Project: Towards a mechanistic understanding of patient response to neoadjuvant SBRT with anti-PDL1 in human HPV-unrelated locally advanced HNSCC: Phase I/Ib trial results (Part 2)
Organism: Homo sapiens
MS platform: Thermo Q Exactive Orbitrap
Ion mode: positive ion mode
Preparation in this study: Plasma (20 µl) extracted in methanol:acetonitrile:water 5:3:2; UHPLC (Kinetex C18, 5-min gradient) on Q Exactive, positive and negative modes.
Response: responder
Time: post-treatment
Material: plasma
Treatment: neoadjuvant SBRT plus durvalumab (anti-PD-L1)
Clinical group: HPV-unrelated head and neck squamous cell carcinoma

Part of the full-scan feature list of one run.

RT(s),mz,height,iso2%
108,163.075,6.2e5,-
108,256.154,3.0e6,-
109,122.096,4.0e6,-
109,310.201,3.9e6,-
109,322.180,1.3e6,-
109,135.084,1.1e6,-
109,203.106,5.4e5,-
109,114.091,3.4e7,-
109,221.128,2.8e6,-
109,288.216,1.0e6,-
109,326.085,1.0e6,-
109,240.180,7.1e5,-
109,84.057,5.4e5,-
109,155.118,5.3e5,-
109,111.020,9.2e6,6
109,111.519,7.8e6,-
109,112.018,3.6e6,-
109,157.988,2.7e6,-
109,110.020,2.6e6,-
109,185.983,2.2e6,-
109,184.985,1.4e6,-
109,181.014,1.3e6,36
109,216.981,6.7e5,-
109,132.531,5.8e5,-
110,245.138,6.5e6,-
110,285.130,4.7e6,-
110,263.148,3.1e6,-
110,156.991,2.5e6,43
110,154.990,2.0e6,-
110,131.533,1.8e6,-
110,199.015,1.7e6,-
110,308.206,1.5e6,-
110,280.175,1.1e6,-
110,186.981,5.5e5,-
110,109.522,5.3e5,-
110,180.102,2.0e6,-
110,128.107,6.7e6,-
110,103.955,6.5e5,-
111,213.196,1.4e6,-
111,246.242,1.1e6,-
111,177.091,8.2e5,-
111,585.270,1.7e6,-
111,314.232,1.1e6,-
111,215.128,2.3e8,1
111,233.138,1.7e8,1
111,83.060,1.4e8,-
111,255.120,9.2e7,1
111,250.164,3.2e7,1
111,129.054,1.9e7,1
111,147.065,1.5e7,-
111,101.060,1.2e7,-
111,197.117,1.2e7,-
111,111.044,9.3e6,-
111,487.251,6.2e6,5
111,521.188,4.5e6,-
111,522.187,3.9e6,15
111,256.154,2.6e6,-
111,330.084,2.1e6,-
111,331.081,1.8e6,-
111,105.091,1.7e6,-
111,519.188,1.7e6,-
111,179.107,1.6e6,-
111,239.146,1.4e6,-
111,278.196,1.2e6,-
111,271.094,1.0e6,-
111,84.057,1.0e6,-
111,69.070,9.8e5,-
111,465.269,7.9e5,-
111,509.232,7.6e5,-
111,87.080,7.5e5,-
111,332.078,6.8e5,17
111,328.061,6.8e5,-
111,562.249,6.1e5,-
111,151.112,5.9e5,-
111,328.084,5.8e5,-
111,513.247,5.3e5,-
112,114.073,7.7e5,-
112,153.091,6.1e5,-
112,350.181,1.9e7,2
112,187.096,1.3e7,-
112,355.136,8.5e6,2
112,333.154,4.5e6,4
112,378.212,6.5e5,-
112,316.248,1.7e6,-
112,278.190,1.2e6,-
113,253.119,1.2e7,-
113,111.020,6.2e6,-
113,167.047,2.7e6,-
113,275.101,1.0e6,-
113,298.177,7.5e5,-
113,98.984,5.5e5,-
113,297.645,6.0e5,-
113,292.205,4.9e6,-
113,105.953,1.9e6,-
113,163.133,9.6e5,-
114,496.339,7.2e7,5
114,254.138,5.3e7,1
114,408.222,1.4e7,3
114,413.178,6.2e6,3
114,373.185,5.6e6,2
